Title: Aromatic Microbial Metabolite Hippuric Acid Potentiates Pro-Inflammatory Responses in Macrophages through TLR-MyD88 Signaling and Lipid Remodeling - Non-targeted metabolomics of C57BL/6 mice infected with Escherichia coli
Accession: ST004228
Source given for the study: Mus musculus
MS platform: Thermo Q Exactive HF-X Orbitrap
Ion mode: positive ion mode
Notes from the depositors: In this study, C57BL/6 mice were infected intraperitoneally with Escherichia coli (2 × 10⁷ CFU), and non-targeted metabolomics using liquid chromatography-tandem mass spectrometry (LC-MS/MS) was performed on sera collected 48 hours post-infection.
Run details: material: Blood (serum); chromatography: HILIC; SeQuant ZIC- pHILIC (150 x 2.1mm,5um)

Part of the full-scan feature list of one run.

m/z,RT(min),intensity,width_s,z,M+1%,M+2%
127.076,9.17,3.5e5,6,-,-,-
198.038,9.17,3.1e5,9,-,-,-
126.103,9.17,1.5e5,15,-,-,-
137.025,9.17,1.2e5,35,-,-,-
244.191,9.17,1.1e5,31,-,-,-
429.089,9.17,1.1e5,65,-,-,-
447.118,9.17,1.1e5,29,-,-,-
107.066,9.18,5.0e6,10,-,-,-
176.057,9.18,5.8e5,8,-,-,-
177.091,9.18,4.5e5,9,-,-,-
148.061,9.18,3.7e5,27,-,-,-
251.021,9.18,1.7e5,5,-,-,-
106.062,9.18,1.5e5,10,-,-,-
186.113,9.18,1.2e5,91,-,-,-
371.316,9.18,1.2e5,19,-,-,-
136.062,9.18,1.1e5,25,-,-,-
152.068,9.20,3.2e5,9,-,-,-
155.079,9.20,1.9e5,8,-,-,-
59.061,9.22,4.3e6,17,-,-,-
74.097,9.22,1.2e6,93,-,-,-
127.076,9.22,3.3e5,11,-,-,-
204.123,9.24,1.2e5,141,-,-,-
104.079,9.24,1.2e5,59,-,-,-
141.128,9.26,1.1e5,21,-,-,-
308.092,9.28,1.4e5,60,-,-,-
225.124,9.28,1.3e5,82,-,-,-
137.133,9.28,1.2e5,179,-,-,-
213.124,9.28,1.2e5,7,-,-,-
182.191,9.30,1.5e5,63,-,-,-
212.101,9.32,8.6e5,25,-,-,-
126.953,9.32,3.6e5,15,-,-,-
359.945,9.32,1.9e5,12,-,-,-
130.050,9.32,1.6e5,130,-,-,-
388.879,9.32,1.3e5,7,-,-,-
112.076,9.32,1.2e5,110,-,-,-
160.967,9.34,2.2e6,9,-,-,-
177.994,9.34,4.9e5,8,-,-,-
342.918,9.34,4.1e5,12,-,-,-
260.926,9.34,3.1e5,11,-,-,-
212.105,9.34,2.3e5,27,-,-,-
212.113,9.34,1.6e5,31,-,-,-
212.084,9.34,1.6e5,19,-,-,-
58.065,9.34,1.6e5,28,-,-,-
212.107,9.34,1.6e5,14,-,-,-
290.073,9.34,1.6e5,10,-,-,-
268.902,9.34,1.4e5,10,-,-,-
328.912,9.34,1.4e5,9,-,-,-
224.938,9.34,1.2e5,6,-,-,-
154.075,9.35,4.3e6,8,-,-,-
238.944,9.35,5.4e5,10,-,-,-
220.934,9.35,2.4e5,8,-,-,-
264.941,9.35,2.4e5,12,-,-,-
284.905,9.35,1.7e5,5,-,-,-
342.008,9.35,1.4e5,6,-,-,-
428.872,9.35,1.2e5,10,-,-,-
246.920,9.37,1.5e5,6,-,-,-
220.963,9.37,1.5e5,11,-,-,-
350.894,9.37,1.3e5,7,-,-,-
324.898,9.37,1.1e5,5,-,-,-
124.097,9.39,3.6e6,21,-,-,-
182.949,9.39,3.4e5,11,-,-,-
364.900,9.39,2.5e5,17,-,-,-
187.012,9.39,1.4e5,10,-,-,-
143.071,9.39,1.2e5,96,-,-,-
239.139,9.41,5.3e6,63,-,-,-
190.108,9.41,2.6e6,15,-,-,-
168.123,9.41,1.9e6,7,-,-,-
212.090,9.41,6.8e5,58,-,-,-
242.158,9.41,1.3e5,98,-,-,-
130.061,9.41,1.1e5,27,-,-,-
105.074,9.43,1.3e6,8,-,-,-
185.185,9.43,7.3e5,15,-,-,-
212.121,9.43,1.9e5,27,-,-,-
204.931,9.43,1.4e5,18,-,-,-
262.129,9.43,1.3e5,34,-,-,-
108.045,9.43,1.2e5,32,-,-,-
136.061,9.45,2.5e5,14,-,-,-
144.066,9.45,1.1e5,9,-,-,-
217.108,9.47,4.6e6,35,-,-,-
59.061,9.47,4.2e6,14,-,-,-
92.047,9.47,1.3e6,6,-,-,-
128.082,9.47,1.5e5,102,-,-,-
76.040,9.47,1.3e5,25,-,-,-
139.056,9.49,2.4e6,5,-,-,-
109.054,9.49,9.1e5,10,-,-,-
212.086,9.49,1.9e5,22,-,-,-
63.048,9.51,1.3e6,12,-,-,-
348.189,9.51,2.1e5,11,-,-,-
86.064,9.52,5.3e5,10,-,-,-
127.076,9.52,3.6e5,11,-,-,-
106.050,9.52,2.4e5,10,-,-,-
188.035,9.52,2.4e5,9,-,-,-
109.060,9.52,1.1e5,7,-,-,-
154.021,9.54,2.0e5,10,-,-,-
88.040,9.54,1.1e5,79,-,-,-
392.961,9.54,1.1e5,31,-,-,-
144.982,9.56,1.2e6,303,-,-,-
106.087,9.56,6.9e5,15,-,-,-
110.060,9.56,2.6e5,7,-,-,-
110.067,9.56,1.2e5,7,-,-,-
212.114,9.56,1.2e5,14,-,-,-
59.061,9.58,4.7e6,10,-,-,-
154.075,9.58,3.9e5,5,-,-,-
200.165,9.58,1.1e5,120,-,-,-
85.076,9.60,1.2e5,57,-,-,-
139.988,9.60,1.1e5,19,-,-,-
92.047,9.62,1.9e6,15,-,-,-
141.060,9.62,1.9e5,12,-,-,-
102.066,9.62,1.8e5,43,-,-,-
191.009,9.62,1.3e5,10,-,-,-
333.023,9.62,1.3e5,10,-,-,-
97.101,9.62,1.2e5,22,-,-,-
139.058,9.64,4.8e5,6,-,-,-
161.038,9.64,4.2e5,11,-,-,-
121.045,9.64,3.9e5,12,-,-,-
176.103,9.64,1.6e5,8,-,-,-
118.123,9.64,1.4e5,137,-,-,-
199.016,9.64,1.2e5,37,-,-,-
138.052,9.66,7.9e5,11,-,-,-
212.101,9.66,5.4e5,24,-,-,-
236.002,9.66,3.7e5,12,-,-,-
138.059,9.66,2.1e5,11,-,-,-
237.997,9.66,1.8e5,15,-,-,-
217.033,9.66,1.5e5,11,-,-,-
390.965,9.66,1.5e5,19,-,-,-
395.920,9.66,1.1e5,25,-,-,-
176.972,9.68,1.6e6,67,-,-,-
77.028,9.68,4.2e5,12,-,-,-
183.020,9.68,3.4e5,14,-,-,-
154.075,9.68,2.1e5,11,-,-,-
277.028,9.68,1.4e5,12,-,-,-
257.984,9.68,1.2e5,11,-,-,-
86.060,9.69,1.8e6,19,-,-,-
97.992,9.69,1.9e5,35,-,-,-
105.070,9.69,1.5e5,52,-,-,-
193.144,9.73,1.1e5,110,-,-,-
469.939,9.75,1.3e5,32,-,-,-
290.906,9.75,1.2e5,18,-,-,-
151.097,9.77,2.8e6,20,-,-,-
396.917,9.77,2.7e5,31,-,-,-
276.931,9.77,2.6e5,29,-,-,-
139.018,9.77,2.4e5,50,-,-,-
115.964,9.77,2.3e5,33,-,-,-
164.067,9.77,2.1e5,41,-,-,-
318.939,9.77,2.0e5,27,-,-,-
352.909,9.77,1.1e5,12,-,-,-
474.894,9.77,1.1e5,26,-,-,-
271.975,9.77,1.1e5,23,-,-,-
104.072,9.79,7.0e5,7,-,-,-
198.954,9.79,6.7e5,33,-,-,-
236.938,9.79,1.4e5,14,-,-,-
114.093,9.81,2.9e5,5,-,-,-
274.932,9.81,2.3e5,17,-,-,-
59.061,9.83,4.5e6,14,-,-,-
156.991,9.83,1.0e6,105,-,-,-
123.041,9.83,5.5e5,37,-,-,-
127.076,9.83,3.8e5,12,-,-,-
261.121,9.83,3.3e5,22,-,-,-
162.113,9.83,2.1e5,7,-,-,-
128.954,9.83,1.8e5,16,-,-,-
220.935,9.83,1.7e5,17,-,-,-
193.095,9.83,1.3e5,28,-,-,-
64.016,9.85,6.3e5,25,-,-,-
158.986,9.85,3.9e5,96,-,-,-
165.088,9.85,1.4e5,29,-,-,-
400.888,9.86,1.6e5,16,-,-,-
117.103,9.86,1.1e5,62,-,-,-
271.028,9.88,1.9e6,7,-,-,-
157.989,9.88,2.8e5,31,-,-,-
287.002,9.88,2.0e5,6,-,-,-
254.949,9.88,2.0e5,25,-,-,-
273.023,9.88,1.7e5,6,-,-,-
104.079,9.88,1.2e5,7,-,-,-
251.042,9.90,1.7e6,7,-,-,-
248.042,9.90,9.3e5,7,-,-,-
94.065,9.90,5.6e5,63,-,-,-
250.045,9.90,2.8e5,7,-,-,-
62.260,9.90,1.9e5,6,-,-,-
293.010,9.90,1.8e5,5,-,-,-
345.992,9.90,1.7e5,6,-,-,-
62.261,9.90,1.6e5,6,-,-,-
200.059,9.90,1.5e5,19,-,-,-
304.965,9.90,1.5e5,8,-,-,-
236.074,9.90,1.2e5,45,-,-,-
104.073,9.92,2.0e5,7,-,-,-
253.965,9.92,1.2e5,20,-,-,-
142.948,9.94,4.1e5,6,-,-,-
198.944,9.94,2.8e5,6,-,-,-
254.939,9.94,2.0e5,5,-,-,-
124.097,9.98,3.2e6,42,-,-,-
176.972,9.98,2.6e6,16,-,-,-
358.877,9.98,6.1e5,5,-,-,-
578.776,9.98,1.9e5,5,-,-,-
658.743,10.00,1.7e5,21,-,-,-
337.894,10.00,1.4e5,24,-,-,-
539.838,10.00,1.1e5,5,-,-,-
417.860,10.02,4.4e5,18,-,-,-
399.905,10.02,2.6e5,14,-,-,-
278.876,10.02,1.1e5,19,-,-,-
636.761,10.03,4.8e5,17,-,-,-
140.011,10.05,3.4e6,6,-,-,-
80.050,10.05,9.5e5,29,-,-,-
294.938,10.05,4.4e5,12,-,-,-
127.076,10.05,3.8e5,24,-,-,-
418.858,10.05,2.5e5,17,-,-,-
116.011,10.07,2.9e6,12,-,-,-
418.865,10.07,2.4e5,18,-,-,-
100.989,10.07,1.5e5,11,-,-,-
392.915,10.07,1.5e5,11,-,-,-
198.966,10.09,1.5e5,10,-,-,-
140.011,10.11,3.3e6,6,-,-,-
400.901,10.11,9.2e5,15,-,-,-
161.993,10.11,1.2e5,16,-,-,-
74.097,10.13,1.5e6,43,1,5,-
173.081,10.13,1.4e6,77,-,-,-
176.972,10.15,4.0e6,26,-,-,-
151.097,10.15,2.6e6,32,-,-,-
433.888,10.15,8.6e5,20,-,-,-
120.966,10.15,6.8e5,21,-,-,-
414.885,10.15,4.8e5,33,-,-,-
620.801,10.15,2.2e5,12,-,-,-
531.865,10.15,1.3e5,20,-,-,-
414.897,10.15,1.2e5,9,-,-,-
514.838,10.17,6.2e5,18,-,-,-
274.948,10.17,4.5e5,24,-,-,-
612.815,10.18,1.3e5,18,-,-,-
416.874,10.18,1.2e5,27,-,-,-
152.128,10.20,3.5e6,90,-,-,-
734.738,10.20,1.4e5,17,-,-,-
217.107,10.22,4.7e6,29,-,-,-
438.843,10.22,1.5e6,26,1,6,-
654.772,10.22,5.4e5,17,-,-,-
494.848,10.22,3.4e5,23,-,-,-
218.943,10.22,2.9e5,23,-,-,-
454.817,10.22,1.5e5,26,-,-,-
147.102,10.22,1.1e5,88,-,-,-
336.894,10.24,2.3e6,35,-,-,-
556.794,10.24,4.9e5,27,-,-,-
353.921,10.24,4.5e5,35,-,-,-
448.835,10.24,2.0e5,33,-,-,-
130.159,10.26,1.7e6,219,-,-,-
74.097,10.26,1.6e6,9,-,-,-
540.835,10.30,3.0e5,17,-,-,-
460.825,10.30,2.2e5,18,-,-,-
430.862,10.30,1.7e5,40,-,-,-
413.898,10.32,1.1e5,37,-,-,-
578.776,10.33,2.3e5,23,-,-,-
391.885,10.33,1.3e5,45,-,-,-
61.040,10.35,2.0e6,102,-,-,-
476.828,10.35,2.6e5,29,-,-,-
141.114,10.37,2.5e6,194,-,-,-
418.853,10.37,1.8e5,26,-,-,-
498.810,10.37,1.5e5,22,-,-,-
257.267,10.37,1.2e5,14,-,-,-
456.841,10.37,1.2e5,25,-,-,-
110.105,10.37,1.1e5,88,-,-,-
256.928,10.39,1.1e6,29,-,-,-
358.876,10.39,6.7e5,26,-,-,-
282.280,10.39,2.2e5,55,-,-,-
339.346,10.39,1.7e5,45,-,-,-
284.295,10.41,6.2e5,25,1,22,-
183.102,10.41,3.7e5,118,-,-,-
92.058,10.41,1.8e5,111,-,-,-
207.175,10.41,1.3e5,40,-,-,-
114.094,10.41,1.2e5,40,-,-,-
212.121,10.43,1.6e5,29,-,-,-
460.868,10.43,1.2e5,26,-,-,-
167.143,10.43,1.1e5,100,-,-,-
210.113,10.43,1.1e5,25,-,-,-
172.134,10.45,2.7e6,83,-,-,-
380.858,10.45,2.6e5,33,-,-,-
396.861,10.45,2.5e5,31,-,-,-
104.046,10.45,1.6e5,111,-,-,-
357.934,10.45,1.3e5,42,-,-,-
97.101,10.45,1.1e5,47,-,-,-
239.139,10.47,4.7e6,62,-,-,-
256.264,10.47,6.4e5,25,-,-,-
436.867,10.47,1.5e5,22,-,-,-
273.955,10.49,1.4e5,32,-,-,-
217.107,10.50,4.5e6,15,-,-,-
278.910,10.52,6.5e5,29,-,-,-
418.843,10.52,1.6e5,25,-,-,-
212.072,10.54,1.8e5,34,-,-,-
478.835,10.54,1.3e5,26,-,-,-
124.097,10.56,3.1e6,33,-,-,-
176.962,10.56,1.5e6,46,-,-,-
316.895,10.56,2.3e5,26,-,-,-
212.107,10.56,1.1e5,20,-,-,-
59.061,10.60,5.3e6,28,-,-,-
74.097,10.62,1.7e6,18,-,-,-
190.108,10.64,2.2e6,16,-,-,-
151.097,10.66,2.4e6,102,-,-,-
212.091,10.69,6.4e5,45,-,-,-
254.939,10.69,3.1e5,35,-,-,-
240.925,10.69,1.7e5,39,-,-,-
59.061,10.71,4.7e6,9,-,-,-
198.944,10.71,3.7e5,33,-,-,-
203.007,10.71,2.8e5,30,-,-,-
165.088,10.71,1.2e5,18,-,-,-
300.984,10.73,1.8e5,34,-,-,-
83.086,10.75,1.2e5,45,-,-,-
262.907,10.75,1.1e5,32,-,-,-
193.998,10.77,2.4e6,48,-,-,-
234.078,10.77,6.4e5,37,-,-,-
333.931,10.77,2.4e5,37,-,-,-
300.892,10.77,2.1e5,25,-,-,-
236.957,10.77,1.9e5,40,-,-,-
276.921,10.77,1.3e5,17,-,-,-
217.108,10.79,4.5e6,11,-,-,-
88.051,10.79,1.2e5,53,-,-,-
64.016,10.81,3.3e5,39,-,-,-
200.201,10.81,1.1e5,114,-,-,-
226.181,10.81,1.1e5,52,-,-,-
176.972,10.83,5.2e6,12,-,-,-
218.985,10.83,1.7e5,33,-,-,-
168.123,10.85,1.5e6,63,-,-,-
156.991,10.85,7.1e5,58,-,-,-
158.986,10.85,3.1e5,39,-,-,-
318.913,10.85,1.3e5,23,-,-,-
342.203,10.85,1.1e5,24,-,-,-
195.123,10.86,1.9e6,5,-,-,-
338.887,10.86,4.7e5,30,-,-,-
220.926,10.86,1.5e5,22,-,-,-
86.060,10.88,1.5e6,81,-,-,-
142.948,10.88,6.3e5,40,-,-,-
115.964,10.88,1.8e5,44,-,-,-
244.191,10.88,1.1e5,17,-,-,-
105.070,10.90,1.6e5,48,-,-,-
308.091,10.90,1.1e5,49,-,-,-
166.108,10.92,1.1e5,41,-,-,-
193.998,10.94,4.7e6,10,-,-,-
220.936,10.96,3.6e5,17,-,-,-
276.931,10.96,3.3e5,12,-,-,-
360.869,10.96,1.4e5,22,-,-,-
316.905,10.98,5.7e5,51,-,-,-
236.938,10.98,4.1e5,12,-,-,-
253.965,10.98,3.7e5,12,-,-,-
416.874,10.98,3.6e5,8,-,-,-
258.920,10.98,1.6e5,10,-,-,-
360.912,10.98,1.3e5,12,-,-,-
198.954,11.00,3.5e6,27,-,-,-
74.097,11.00,1.9e6,55,-,-,-
254.949,11.00,4.4e5,20,-,-,-
396.900,11.00,2.7e5,6,-,-,-
337.945,11.00,2.1e5,9,-,-,-
474.858,11.00,1.6e5,6,-,-,-
472.882,11.00,1.5e5,5,-,-,-
59.061,11.02,5.4e6,15,-,-,-
239.139,11.02,4.4e6,5,-,-,-
574.828,11.02,2.6e5,6,-,-,-
212.077,11.02,1.6e5,12,-,-,-
108.045,11.02,1.3e5,78,-,-,-
125.060,11.02,1.1e5,38,-,-,-
552.846,11.03,1.1e6,280,-,-,-
158.961,11.03,1.1e6,5,-,-,-
212.090,11.03,6.9e5,58,-,-,-
109.076,11.03,2.4e5,28,-,-,-
352.922,11.03,1.8e5,5,-,-,-
212.122,11.03,1.6e5,7,-,-,-
212.165,11.03,1.2e5,76,-,-,-
173.081,11.05,1.4e6,65,-,-,-
80.050,11.05,9.7e5,159,-,-,-
212.090,11.05,8.0e5,33,-,-,-
127.076,11.05,3.1e5,10,-,-,-
58.065,11.05,1.3e5,170,-,-,-
144.139,11.05,1.2e5,19,-,-,-
251.001,11.05,1.2e5,53,-,-,-
212.070,11.07,2.4e5,12,-,-,-
162.985,11.07,1.9e5,31,-,-,-
210.134,11.07,1.6e5,96,-,-,-
176.092,11.07,1.4e5,62,-,-,-
256.191,11.07,1.4e5,97,-,-,-
315.942,11.09,6.4e5,38,-,-,-
176.952,11.09,3.0e5,10,-,-,-
176.958,11.09,2.0e5,10,-,-,-
352.947,11.09,1.8e5,7,-,-,-
585.817,11.09,1.6e5,13,-,-,-
414.849,11.09,1.3e5,16,-,-,-
191.128,11.09,1.1e5,168,-,-,-
171.113,11.11,5.4e6,6,-,-,-
176.967,11.11,1.1e6,25,-,-,-
176.975,11.11,9.9e5,20,-,-,-
352.923,11.11,2.3e5,17,-,-,-
97.101,11.11,1.6e5,17,-,-,-
98.984,11.13,1.3e6,22,-,-,-
239.967,11.13,9.0e5,40,-,-,-
257.978,11.13,7.9e5,43,-,-,-
196.002,11.13,7.6e5,53,-,-,-
121.029,11.13,2.3e5,41,-,-,-
322.935,11.13,1.4e5,28,-,-,-
97.005,11.13,1.2e5,17,-,-,-
113.035,11.13,1.1e5,37,-,-,-
92.071,11.15,2.7e5,66,-,-,-
210.061,11.15,2.5e5,12,-,-,-
181.159,11.15,1.1e5,9,-,-,-
195.123,11.17,1.8e6,18,-,-,-
314.944,11.17,4.7e5,45,-,-,-
282.992,11.17,3.9e5,37,-,-,-
88.233,11.17,2.4e5,96,-,-,-
179.107,11.17,1.6e5,129,-,-,-
